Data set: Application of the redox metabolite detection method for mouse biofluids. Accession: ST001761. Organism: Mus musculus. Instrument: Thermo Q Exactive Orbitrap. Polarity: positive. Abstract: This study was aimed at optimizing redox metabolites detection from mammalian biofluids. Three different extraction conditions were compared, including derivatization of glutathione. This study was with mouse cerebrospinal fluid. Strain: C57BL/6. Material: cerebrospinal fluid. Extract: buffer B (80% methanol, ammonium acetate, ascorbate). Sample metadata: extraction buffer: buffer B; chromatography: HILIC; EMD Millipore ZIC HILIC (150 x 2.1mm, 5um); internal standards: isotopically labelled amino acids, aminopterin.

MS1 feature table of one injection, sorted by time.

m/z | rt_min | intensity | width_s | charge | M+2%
252.078 | 2.13 | 9.5e4 | 6 | - | -
272.257 | 2.20 | 1.0e5 | 13 | - | -
74.079 | 2.20 | 7.6e4 | 21 | - | -
167.044 | 2.22 | 9.3e4 | 12 | - | -
91.770 | 2.22 | 8.6e4 | 12 | - | -
91.054 | 2.25 | 6.5e4 | 18 | - | -
416.373 | 2.30 | 1.0e5 | 274 | - | -
148.060 | 2.32 | 7.7e4 | 15 | - | -
684.201 | 2.32 | 5.8e4 | 71 | - | -
403.305 | 2.35 | 7.9e4 | 386 | - | -
906.841 | 2.35 | 6.8e4 | 7 | - | -
209.153 | 2.35 | 6.1e4 | 68 | - | -
253.091 | 2.37 | 1.0e5 | 12 | - | -
156.138 | 2.37 | 1.0e5 | 15 | - | -
263.123 | 2.37 | 8.6e4 | 9 | - | -
170.045 | 2.37 | 8.1e4 | 9 | - | -
512.415 | 2.37 | 7.5e4 | 16 | - | -
304.175 | 2.37 | 7.3e4 | 27 | - | -
98.984 | 2.37 | 6.4e4 | 78 | - | -
312.362 | 2.37 | 6.0e4 | 223 | - | -
309.165 | 2.40 | 6.5e4 | 9 | - | -
197.092 | 2.40 | 5.6e4 | 6 | - | -
183.149 | 2.40 | 4.3e4 | 42 | - | -
212.055 | 2.42 | 1.0e5 | 9 | - | -
338.144 | 2.42 | 9.0e4 | 10 | - | -
265.139 | 2.42 | 7.2e4 | 6 | - | -
211.107 | 2.42 | 6.6e4 | 9 | - | -
426.209 | 2.42 | 6.0e4 | 41 | - | -
305.268 | 2.42 | 5.9e4 | 57 | - | -
300.070 | 2.42 | 4.7e4 | 7 | - | -
370.431 | 2.42 | 4.5e4 | 13 | - | -
188.055 | 2.42 | 3.5e4 | 12 | - | -
178.071 | 2.45 | 9.6e4 | 12 | - | -
345.128 | 2.45 | 8.1e4 | 7 | - | -
155.081 | 2.45 | 7.5e4 | 16 | - | -
187.071 | 2.45 | 7.4e4 | 10 | - | -
288.107 | 2.45 | 7.3e4 | 7 | - | -
302.086 | 2.45 | 4.8e4 | 7 | - | -
107.070 | 2.45 | 4.1e4 | 12 | - | -
101.060 | 2.45 | 4.0e4 | 10 | - | -
301.102 | 2.45 | 3.7e4 | 15 | - | -
102.055 | 2.45 | 3.7e4 | 9 | - | -
123.117 | 2.45 | 3.6e4 | 12 | - | -
169.122 | 2.45 | 3.1e4 | 10 | - | -
243.047 | 2.47 | 1.0e5 | 7 | - | -
266.123 | 2.47 | 9.8e4 | 10 | - | -
278.087 | 2.47 | 7.3e4 | 19 | - | -
143.034 | 2.47 | 5.5e4 | 9 | - | -
258.097 | 2.47 | 5.4e4 | 9 | - | -
200.055 | 2.47 | 5.0e4 | 11 | - | -
290.087 | 2.47 | 5.0e4 | 36 | - | -
306.081 | 2.47 | 4.8e4 | 7 | - | -
283.092 | 2.47 | 4.8e4 | 10 | - | -
752.511 | 2.47 | 3.6e4 | 10 | - | -
759.220 | 2.47 | 3.1e4 | 9 | - | -
320.133 | 2.50 | 5.4e4 | 15 | - | -
167.107 | 2.50 | 5.3e4 | 50 | - | -
242.112 | 2.50 | 4.3e4 | 16 | - | -
217.081 | 2.50 | 3.3e4 | 12 | - | -
226.098 | 2.52 | 9.3e4 | 15 | - | -
546.463 | 2.52 | 6.1e4 | 181 | - | -
169.061 | 2.52 | 5.3e4 | 18 | - | -
143.040 | 2.52 | 3.8e4 | 24 | - | -
408.272 | 2.55 | 8.9e4 | 333 | - | -
195.057 | 2.55 | 8.6e4 | 14 | - | -
177.112 | 2.55 | 6.3e4 | 18 | - | -
422.383 | 2.55 | 5.6e4 | 21 | - | -
185.128 | 2.55 | 4.8e4 | 11 | - | -
122.096 | 2.55 | 4.7e4 | 13 | - | -
339.311 | 2.55 | 4.7e4 | 21 | - | -
211.070 | 2.55 | 4.5e4 | 12 | - | -
621.439 | 2.55 | 4.4e4 | 22 | - | -
227.102 | 2.55 | 4.4e4 | 14 | - | -
244.933 | 2.55 | 3.6e4 | 11 | - | -
236.077 | 2.57 | 8.3e4 | 22 | - | -
331.113 | 2.57 | 7.3e4 | 17 | - | -
221.022 | 2.57 | 6.6e4 | 17 | - | -
184.060 | 2.57 | 5.1e4 | 51 | - | -
304.248 | 2.57 | 3.7e4 | 8 | - | -
166.050 | 2.57 | 3.7e4 | 8 | - | -
257.077 | 2.57 | 3.4e4 | 6 | - | -
272.076 | 2.60 | 7.1e4 | 27 | - | -
198.076 | 2.60 | 6.4e4 | 24 | - | -
177.046 | 2.60 | 3.4e4 | 11 | - | -
115.095 | 2.62 | 8.0e4 | 47 | - | -
259.044 | 2.62 | 5.2e4 | 15 | - | -
280.104 | 2.62 | 4.5e4 | 107 | - | -
320.097 | 2.62 | 4.3e4 | 47 | - | -
87.092 | 2.62 | 3.4e4 | 18 | - | -
159.157 | 2.62 | 3.3e4 | 12 | - | -
296.242 | 2.62 | 3.0e4 | 23 | - | -
262.091 | 2.65 | 7.7e4 | 20 | - | -
196.060 | 2.65 | 7.2e4 | 27 | - | -
282.221 | 2.65 | 6.4e4 | 71 | - | -
808.737 | 2.65 | 5.7e4 | 152 | - | -
504.209 | 2.65 | 5.5e4 | 11 | - | -
198.052 | 2.65 | 5.2e4 | 12 | - | -
153.066 | 2.65 | 4.9e4 | 14 | - | -
158.118 | 2.65 | 4.8e4 | 51 | - | -
318.081 | 2.65 | 4.8e4 | 12 | - | -
198.087 | 2.65 | 4.3e4 | 11 | - | -
312.167 | 2.67 | 7.7e4 | 20 | - | -
465.376 | 2.67 | 7.7e4 | 223 | - | -
518.432 | 2.67 | 6.5e4 | 108 | - | -
221.197 | 2.67 | 5.2e4 | 20 | - | -
341.397 | 2.67 | 4.9e4 | 187 | - | -
141.102 | 2.67 | 4.8e4 | 15 | - | -
265.179 | 2.67 | 4.8e4 | 22 | - | -
355.284 | 2.67 | 4.5e4 | 48 | - | -
303.118 | 2.67 | 4.4e4 | 12 | - | -
901.801 | 2.67 | 4.1e4 | 27 | - | -
327.128 | 2.67 | 3.7e4 | 11 | - | -
221.096 | 2.70 | 9.9e4 | 20 | - | -
253.091 | 2.70 | 9.2e4 | 15 | - | -
277.055 | 2.70 | 9.1e4 | 15 | - | -
254.115 | 2.70 | 8.4e4 | 9 | - | -
836.768 | 2.70 | 7.0e4 | 136 | - | -
758.219 | 2.70 | 6.3e4 | 44 | - | -
376.123 | 2.70 | 5.9e4 | 8 | - | -
796.736 | 2.70 | 5.4e4 | 149 | - | -
293.222 | 2.70 | 4.8e4 | 24 | - | -
463.147 | 2.70 | 4.3e4 | 14 | - | -
234.061 | 2.70 | 4.1e4 | 18 | - | -
354.123 | 2.70 | 3.8e4 | 196 | - | -
186.149 | 2.70 | 3.2e4 | 18 | - | -
182.045 | 2.70 | 2.6e4 | 12 | - | -
124.076 | 2.72 | 5.2e4 | 11 | - | -
272.995 | 2.72 | 4.4e4 | 14 | - | -
712.643 | 2.72 | 4.4e4 | 69 | - | -
271.092 | 2.72 | 3.5e4 | 36 | - | -
233.174 | 2.72 | 3.0e4 | 9 | - | -
258.061 | 2.75 | 1.0e5 | 15 | - | -
247.044 | 2.75 | 7.6e4 | 14 | - | -
167.081 | 2.75 | 6.5e4 | 23 | - | -
273.071 | 2.75 | 6.0e4 | 23 | - | -
794.721 | 2.75 | 5.8e4 | 140 | - | -
309.217 | 2.75 | 5.5e4 | 20 | - | -
269.026 | 2.75 | 5.1e4 | 11 | - | -
225.050 | 2.75 | 5.1e4 | 12 | - | -
253.100 | 2.75 | 4.0e4 | 8 | - | -
270.315 | 2.75 | 4.0e4 | 36 | - | -
477.397 | 2.75 | 3.9e4 | 62 | - | -
226.159 | 2.75 | 3.5e4 | 18 | - | -
297.058 | 2.77 | 1.0e5 | 238 | - | -
240.050 | 2.77 | 9.4e4 | 14 | - | -
294.117 | 2.77 | 8.1e4 | 15 | - | -
249.060 | 2.77 | 7.1e4 | 12 | - | -
245.005 | 2.77 | 6.2e4 | 14 | - | -
228.050 | 2.77 | 6.1e4 | 39 | - | -
279.118 | 2.77 | 6.0e4 | 15 | - | -
138.091 | 2.77 | 5.8e4 | 27 | - | -
298.346 | 2.77 | 5.8e4 | 197 | - | -
252.097 | 2.77 | 5.5e4 | 14 | - | -
577.413 | 2.77 | 4.9e4 | 188 | - | -
269.159 | 2.77 | 4.7e4 | 15 | - | -
240.082 | 2.77 | 4.5e4 | 8 | - | -
422.337 | 2.77 | 4.2e4 | 18 | - | -
489.359 | 2.77 | 4.2e4 | 161 | - | -
318.129 | 2.77 | 4.0e4 | 23 | - | -
352.123 | 2.77 | 3.6e4 | 12 | - | -
149.060 | 2.77 | 3.5e4 | 23 | - | -
685.615 | 2.77 | 3.4e4 | 11 | - | -
337.143 | 2.77 | 3.3e4 | 14 | - | -
261.108 | 2.80 | 7.0e4 | 12 | - | -
257.077 | 2.80 | 5.2e4 | 18 | - | -
171.029 | 2.80 | 3.3e4 | 15 | - | -
135.080 | 2.80 | 3.2e4 | 18 | - | -
229.118 | 2.82 | 6.8e4 | 27 | - | -
217.107 | 2.82 | 3.2e4 | 15 | - | -
135.003 | 2.85 | 5.4e4 | 12 | - | -
206.987 | 2.85 | 5.3e4 | 11 | - | -
304.248 | 2.85 | 5.1e4 | 33 | - | -
229.998 | 2.85 | 5.1e4 | 12 | - | -
154.086 | 2.85 | 3.9e4 | 17 | - | -
253.179 | 2.85 | 3.4e4 | 21 | - | -
160.181 | 2.85 | 3.2e4 | 47 | - | -
370.134 | 2.87 | 6.6e4 | 32 | - | -
116.016 | 2.87 | 6.5e4 | 14 | - | -
236.112 | 2.87 | 4.5e4 | 20 | - | -
834.752 | 2.87 | 4.3e4 | 15 | - | -
133.086 | 2.87 | 4.2e4 | 29 | - | -
281.105 | 2.87 | 4.1e4 | 14 | - | -
127.045 | 2.87 | 4.0e4 | 8 | - | -
357.282 | 2.87 | 3.4e4 | 17 | - | -
846.751 | 2.87 | 3.1e4 | 17 | - | -
880.824 | 2.87 | 3.1e4 | 14 | - | -
197.128 | 2.90 | 9.7e4 | 18 | - | -
238.111 | 2.90 | 7.7e4 | 18 | - | -
130.086 | 2.90 | 5.6e4 | 89 | - | -
174.076 | 2.90 | 5.5e4 | 39 | - | -
128.047 | 2.90 | 5.5e4 | 12 | - | -
183.113 | 2.90 | 4.6e4 | 20 | - | -
654.565 | 2.90 | 3.6e4 | 15 | - | -
612.181 | 2.90 | 3.4e4 | 9 | - | -
139.075 | 2.90 | 2.7e4 | 17 | - | -
251.123 | 2.92 | 7.7e4 | 20 | - | -
287.151 | 2.92 | 3.7e4 | 15 | - | -
142.050 | 2.92 | 3.6e4 | 11 | - | -
225.196 | 2.92 | 2.4e4 | 17 | - | -
157.097 | 2.95 | 5.7e4 | 27 | - | -
259.043 | 2.95 | 4.1e4 | 12 | - | -
792.705 | 2.95 | 2.5e4 | 9 | - | -
236.014 | 2.97 | 1.0e5 | 18 | - | -
326.377 | 2.97 | 4.8e4 | 42 | - | -
156.065 | 2.97 | 4.7e4 | 29 | - | -
810.752 | 2.97 | 4.4e4 | 136 | - | -
311.144 | 2.97 | 4.1e4 | 9 | - | -
122.060 | 2.97 | 3.8e4 | 8 | - | -
116.070 | 2.97 | 3.6e4 | 14 | - | -
601.522 | 2.97 | 3.4e4 | 15 | - | -
107.070 | 3.00 | 4.0e4 | 38 | - | -
143.040 | 3.00 | 3.7e4 | 33 | - | -
140.071 | 3.00 | 3.0e4 | 11 | - | -
340.123 | 3.02 | 8.9e4 | 44 | - | -
321.128 | 3.02 | 7.9e4 | 15 | - | -
206.066 | 3.02 | 7.9e4 | 32 | - | -
111.055 | 3.02 | 5.6e4 | 30 | - | -
296.097 | 3.02 | 5.4e4 | 27 | - | -
203.103 | 3.02 | 5.2e4 | 23 | - | -
227.055 | 3.02 | 4.2e4 | 32 | - | -
236.059 | 3.02 | 4.0e4 | 36 | - | -
449.293 | 3.02 | 4.0e4 | 39 | - | -
312.092 | 3.02 | 3.7e4 | 15 | - | -
245.076 | 3.02 | 3.7e4 | 17 | - | -
289.102 | 3.02 | 3.6e4 | 24 | - | -
422.383 | 3.02 | 3.1e4 | 42 | - | -
339.139 | 3.05 | 5.5e4 | 17 | - | -
297.137 | 3.05 | 4.6e4 | 17 | - | -
118.086 | 3.07 | 4.8e4 | 39 | - | -
473.102 | 3.07 | 3.9e4 | 8 | - | -
174.992 | 3.07 | 3.9e4 | 42 | - | -
105.954 | 3.07 | 3.6e4 | 12 | - | -
128.071 | 3.07 | 3.2e4 | 23 | - | -
208.154 | 3.10 | 1.0e5 | 15 | - | -
125.034 | 3.10 | 8.5e4 | 14 | - | -
360.977 | 3.10 | 6.0e4 | 24 | - | -
267.118 | 3.10 | 5.6e4 | 15 | - | -
151.012 | 3.10 | 5.5e4 | 15 | - | -
115.050 | 3.10 | 5.4e4 | 17 | - | -
121.966 | 3.10 | 4.5e4 | 14 | - | -
222.061 | 3.10 | 4.2e4 | 12 | - | -
278.086 | 3.10 | 4.2e4 | 26 | - | -
294.081 | 3.10 | 3.5e4 | 14 | - | -
183.101 | 3.10 | 3.1e4 | 8 | - | -
346.310 | 3.10 | 3.1e4 | 20 | - | -
510.311 | 3.10 | 2.8e4 | 14 | - | -
417.039 | 3.13 | 9.1e4 | 26 | - | -
264.155 | 3.13 | 8.7e4 | 12 | - | -
103.955 | 3.13 | 7.5e4 | 17 | - | -
240.106 | 3.13 | 7.5e4 | 15 | - | -
134.081 | 3.13 | 6.4e4 | 14 | - | -
349.123 | 3.13 | 6.1e4 | 18 | - | -
259.092 | 3.13 | 5.6e4 | 41 | - | -
471.105 | 3.13 | 5.1e4 | 57 | - | -
300.201 | 3.13 | 3.5e4 | 20 | - | -
139.018 | 3.13 | 3.5e4 | 26 | - | -
204.050 | 3.13 | 3.2e4 | 14 | - | -
285.200 | 3.13 | 2.9e4 | 26 | - | -
242.284 | 3.13 | 2.8e4 | 24 | - | -
198.112 | 3.13 | 2.6e4 | 11 | - | -
260.998 | 3.15 | 7.5e4 | 14 | - | -
279.206 | 3.15 | 7.3e4 | 30 | - | -
264.107 | 3.15 | 7.1e4 | 30 | - | -
245.113 | 3.18 | 8.3e4 | 20 | - | -
79.021 | 3.18 | 4.1e4 | 17 | - | -
202.071 | 3.20 | 6.2e4 | 68 | - | -
399.346 | 3.20 | 6.0e4 | 791 | - | -
422.337 | 3.20 | 5.1e4 | 154 | - | -
170.117 | 3.20 | 4.9e4 | 23 | - | -
175.048 | 3.20 | 4.4e4 | 6 | - | -
318.081 | 3.20 | 3.9e4 | 21 | - | -
123.051 | 3.20 | 3.9e4 | 11 | - | -
333.299 | 3.20 | 3.3e4 | 6 | - | -
180.077 | 3.23 | 6.5e4 | 17 | - | -
188.092 | 3.23 | 5.5e4 | 21 | - | -
251.175 | 3.23 | 4.7e4 | 20 | - | -
148.097 | 3.23 | 4.4e4 | 15 | - | -
148.060 | 3.23 | 4.0e4 | 41 | - | -
139.112 | 3.23 | 3.5e4 | 20 | - | -
124.052 | 3.23 | 3.4e4 | 11 | - | -
160.060 | 3.23 | 2.9e4 | 32 | - | -
172.060 | 3.25 | 1.0e5 | 24 | - | -
136.039 | 3.25 | 8.6e4 | 14 | - | -
454.155 | 3.25 | 5.7e4 | 15 | - | -
197.092 | 3.25 | 4.1e4 | 36 | - | -
177.066 | 3.25 | 4.0e4 | 11 | - | -
134.045 | 3.25 | 3.2e4 | 11 | - | -
158.190 | 3.25 | 2.7e4 | 11 | - | -
265.190 | 3.28 | 8.1e4 | 23 | - | -
285.071 | 3.28 | 3.8e4 | 12 | - | -
74.113 | 3.28 | 3.0e4 | 36 | - | -
268.175 | 3.30 | 8.0e4 | 17 | - | -
216.086 | 3.30 | 6.9e4 | 23 | - | -
150.058 | 3.30 | 6.0e4 | 12 | - | -
220.045 | 3.30 | 5.5e4 | 18 | - | -
103.047 | 3.30 | 5.3e4 | 9 | - | -
601.100 | 3.30 | 5.3e4 | 20 | - | -
199.108 | 3.30 | 5.1e4 | 23 | - | -
256.263 | 3.30 | 4.7e4 | 344 | - | -
246.170 | 3.30 | 4.7e4 | 11 | - | -
624.176 | 3.30 | 4.2e4 | 9 | - | -
149.060 | 3.30 | 3.5e4 | 9 | - | -
907.848 | 3.30 | 3.4e4 | 11 | - | -
102.055 | 3.33 | 8.1e4 | 23 | - | -
258.980 | 3.33 | 5.7e4 | 18 | - | -
265.103 | 3.33 | 4.8e4 | 14 | - | -
248.112 | 3.33 | 3.6e4 | 23 | - | -
296.060 | 3.33 | 3.1e4 | 8 | - | -
451.007 | 3.35 | 1.0e5 | 14 | - | -
188.019 | 3.35 | 5.8e4 | 12 | - | -
159.157 | 3.35 | 4.0e4 | 134 | - | -
214.253 | 3.38 | 4.6e4 | 222 | - | -
289.102 | 3.38 | 3.5e4 | 15 | - | -
141.091 | 3.38 | 2.7e4 | 9 | - | -
360.128 | 3.40 | 1.0e5 | 14 | - | -
378.357 | 3.40 | 4.3e4 | 172 | - | -
240.142 | 3.40 | 3.8e4 | 50 | - | -
194.092 | 3.40 | 3.1e4 | 11 | - | -
74.060 | 3.40 | 3.1e4 | 17 | - | -
183.102 | 3.40 | 2.9e4 | 14 | - | -
115.112 | 3.40 | 2.9e4 | 24 | - | -
90.091 | 3.40 | 2.9e4 | 21 | - | -
267.050 | 3.43 | 6.5e4 | 14 | - | -
396.130 | 3.43 | 5.7e4 | 8 | - | -
97.076 | 3.43 | 5.4e4 | 15 | - | -
126.055 | 3.43 | 4.9e4 | 45 | - | -
388.160 | 3.43 | 4.3e4 | 11 | - | -
384.149 | 3.43 | 4.0e4 | 21 | - | -
929.833 | 3.43 | 3.9e4 | 119 | - | -
740.674 | 3.43 | 3.5e4 | 14 | - | -
253.179 | 3.43 | 3.2e4 | 18 | - | -
392.118 | 3.45 | 8.3e4 | 18 | - | -
261.242 | 3.45 | 7.5e4 | 426 | - | -
126.066 | 3.45 | 3.6e4 | 14 | - | -
125.096 | 3.45 | 2.6e4 | 12 | - | -
155.045 | 3.48 | 5.0e4 | 23 | - | -
116.071 | 3.48 | 4.0e4 | 24 | - | -
410.146 | 3.48 | 3.6e4 | 15 | - | -
257.998 | 3.48 | 3.2e4 | 9 | - | -
178.131 | 3.48 | 3.0e4 | 21 | - | -
752.512 | 3.48 | 2.5e4 | 11 | - | -
284.206 | 3.50 | 2.7e4 | 11 | - | -
121.076 | 3.53 | 5.9e4 | 23 | - | -
601.522 | 3.53 | 4.3e4 | 124 | - | -
178.035 | 3.53 | 3.3e4 | 18 | - | -
135.080 | 3.53 | 2.8e4 | 11 | - | -
225.196 | 3.53 | 2.7e4 | 14 | - | -
198.112 | 3.53 | 2.6e4 | 21 | - | -
157.097 | 3.55 | 1.0e5 | 20 | - | -
381.191 | 3.55 | 6.6e4 | 11 | - | -
291.088 | 3.55 | 6.3e4 | 11 | - | -
133.049 | 3.55 | 6.2e4 | 14 | - | -
512.195 | 3.55 | 6.1e4 | 11 | - | -
488.300 | 3.55 | 5.8e4 | 160 | - | -
187.108 | 3.55 | 4.7e4 | 20 | - | -
206.102 | 3.55 | 3.2e4 | 14 | - | -
378.068 | 3.55 | 3.0e4 | 9 | - | -
331.080 | 3.58 | 8.6e4 | 12 | - | -
271.064 | 3.58 | 7.9e4 | 14 | - | -
255.033 | 3.58 | 6.8e4 | 14 | - | -
429.102 | 3.58 | 6.6e4 | 14 | - | -
139.086 | 3.58 | 5.7e4 | 26 | - | -
151.060 | 3.58 | 5.4e4 | 18 | - | -
290.086 | 3.58 | 4.7e4 | 41 | - | -
353.062 | 3.58 | 4.3e4 | 11 | - | -
308.102 | 3.58 | 4.2e4 | 8 | - | -
212.055 | 3.58 | 3.6e4 | 9 | - | -
370.431 | 3.58 | 3.5e4 | 183 | - | -
138.055 | 3.58 | 3.5e4 | 24 | - | -
376.974 | 3.58 | 3.3e4 | 9 | - | -
364.087 | 3.58 | 3.2e4 | 11 | - | -
612.180 | 3.58 | 3.0e4 | 27 | - | -
214.071 | 3.60 | 6.0e4 | 24 | - | -
171.185 | 3.60 | 5.7e4 | 47 | - | -
276.019 | 3.60 | 5.2e4 | 12 | - | -
123.117 | 3.60 | 4.1e4 | 372 | - | -
190.071 | 3.60 | 4.1e4 | 35 | - | -
226.159 | 3.60 | 3.6e4 | 50 | - | -
355.284 | 3.60 | 3.5e4 | 118 | - | -
276.155 | 3.60 | 3.0e4 | 9 | - | -
600.467 | 3.60 | 2.8e4 | 17 | - | -
185.101 | 3.63 | 8.5e4 | 14 | - | -
252.969 | 3.63 | 6.0e4 | 18 | - | -
231.097 | 3.63 | 6.0e4 | 56 | - | -
382.151 | 3.63 | 3.9e4 | 9 | - | -
322.258 | 3.63 | 3.8e4 | 201 | - | -
274.092 | 3.63 | 3.6e4 | 21 | - | -
255.097 | 3.63 | 3.6e4 | 24 | - | -
308.085 | 3.63 | 3.5e4 | 15 | - | -
186.089 | 3.65 | 9.1e4 | 18 | - | -
74.094 | 3.65 | 6.7e4 | 59 | - | -
166.097 | 3.65 | 6.4e4 | 216 | - | -
271.109 | 3.65 | 5.3e4 | 8 | - | -
426.141 | 3.65 | 4.3e4 | 11 | - | -
112.050 | 3.65 | 4.3e4 | 15 | - | -
170.045 | 3.65 | 3.4e4 | 50 | - | -
170.092 | 3.65 | 2.9e4 | 14 | - | -
74.060 | 3.65 | 2.7e4 | 21 | - | -
242.284 | 3.65 | 2.5e4 | 11 | - | -
185.083 | 3.68 | 1.0e5 | 18 | - | -
